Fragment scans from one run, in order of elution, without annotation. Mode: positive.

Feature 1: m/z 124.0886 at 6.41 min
mz <- c(123.090, 123.108, 124.040, 124.087)
intensity <- c(24, 12, 31, 100)

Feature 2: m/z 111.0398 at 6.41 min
mz <- c(79.017, 87.069, 88.027, 96.012, 97.029, 97.990, 100.032)
intensity <- c(33, 34, 100, 97, 85, 93, 80)

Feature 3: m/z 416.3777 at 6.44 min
mz <- c(107.083, 283.230, 283.263, 284.270, 285.272, 285.308, 304.839, 314.840, 318.832, 319.889, 320.966, 321.212, 359.314, 368.873, 378.872, 389.849, 398.243, 414.359)
intensity <- c(7, 11, 100, 12, 7, 7, 7, 8, 7, 7, 7, 9, 8, 9, 11, 7, 9, 7)

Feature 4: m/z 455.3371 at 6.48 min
mz <- c(133.096, 165.082, 254.138, 285.354, 298.849, 312.839, 340.256, 355.127, 368.871, 380.369, 387.849, 390.000, 416.234, 426.005, 433.191, 437.812, 453.275, 455.333)
intensity <- c(13, 11, 12, 9, 17, 10, 12, 10, 13, 12, 9, 11, 9, 11, 13, 9, 10, 100)

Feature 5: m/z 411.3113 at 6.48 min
mz <- c(161.119, 190.120, 277.967, 294.868, 310.274, 310.308, 338.024, 339.129, 345.053, 363.192, 365.842, 370.882, 388.230, 393.209, 395.204, 395.814, 409.763, 411.308)
intensity <- c(18, 20, 20, 17, 21, 12, 14, 14, 13, 23, 15, 15, 17, 14, 14, 14, 22, 100)

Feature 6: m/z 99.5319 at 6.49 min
mz <- c(79.020, 87.996, 88.024, 97.030)
intensity <- c(35, 7, 100, 59)

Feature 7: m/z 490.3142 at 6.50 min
mz <- c(177.115, 213.224, 254.143, 265.167, 281.092, 315.344, 338.735, 372.243, 382.259, 434.025, 463.800, 473.274, 481.254, 487.275, 487.804, 488.300, 488.375, 490.309)
intensity <- c(5, 4, 5, 6, 4, 5, 5, 4, 4, 6, 5, 4, 5, 6, 11, 6, 5, 100)

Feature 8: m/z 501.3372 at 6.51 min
mz <- c(124.087, 187.026, 189.039, 201.122, 206.148, 262.910, 277.093, 322.123, 333.701, 349.962, 354.928, 393.185, 443.261, 456.889, 468.292, 480.501, 491.989, 501.340)
intensity <- c(10, 12, 16, 14, 10, 11, 9, 12, 9, 13, 13, 10, 10, 12, 11, 9, 9, 100)

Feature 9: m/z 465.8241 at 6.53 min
mz <- c(97.106, 133.083, 187.046, 236.868, 283.177, 292.904, 308.906, 316.213, 327.205, 351.862, 359.742, 359.865, 377.213, 385.297, 407.173, 430.192, 443.272, 463.304)
intensity <- c(30, 64, 29, 27, 100, 28, 43, 28, 28, 33, 31, 29, 39, 32, 30, 33, 32, 70)

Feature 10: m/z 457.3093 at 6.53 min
mz <- c(89.054, 179.065, 221.146, 241.192, 258.996, 274.865, 321.123, 327.209, 330.386, 332.089, 381.172, 395.212, 398.876, 424.259, 432.248, 433.272, 441.326, 457.313)
intensity <- c(5, 6, 5, 5, 5, 10, 5, 6, 9, 6, 9, 9, 8, 9, 10, 6, 7, 100)

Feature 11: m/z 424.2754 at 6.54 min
mz <- c(97.106, 133.086, 182.070, 189.045, 207.049, 238.129, 299.834, 329.694, 331.167, 331.919, 369.191, 406.193, 407.977, 409.394, 421.754, 422.256, 422.306, 424.274)
intensity <- c(9, 11, 10, 6, 9, 11, 8, 12, 10, 7, 7, 7, 6, 9, 8, 7, 8, 100)

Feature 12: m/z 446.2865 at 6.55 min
mz <- c(269.920, 281.958, 291.831, 344.150, 350.869, 351.399, 359.204, 370.870, 385.173, 392.854, 413.306, 421.200, 423.266, 436.787, 438.744, 443.341, 444.343, 446.283)
intensity <- c(41, 42, 26, 36, 35, 29, 21, 23, 21, 30, 24, 20, 20, 23, 30, 25, 36, 100)

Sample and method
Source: Homo sapiens
Mass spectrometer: maXis
Preparation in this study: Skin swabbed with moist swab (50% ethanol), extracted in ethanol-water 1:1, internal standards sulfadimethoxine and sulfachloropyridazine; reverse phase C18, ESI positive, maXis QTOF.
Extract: ethanol-water 1:1
Method: C18 reverse phase, ESI positive, maXis
Clinical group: healthy
Material: facial skin swab
Project: Shiseido skin samples
Tags: skin, beauty products
Repository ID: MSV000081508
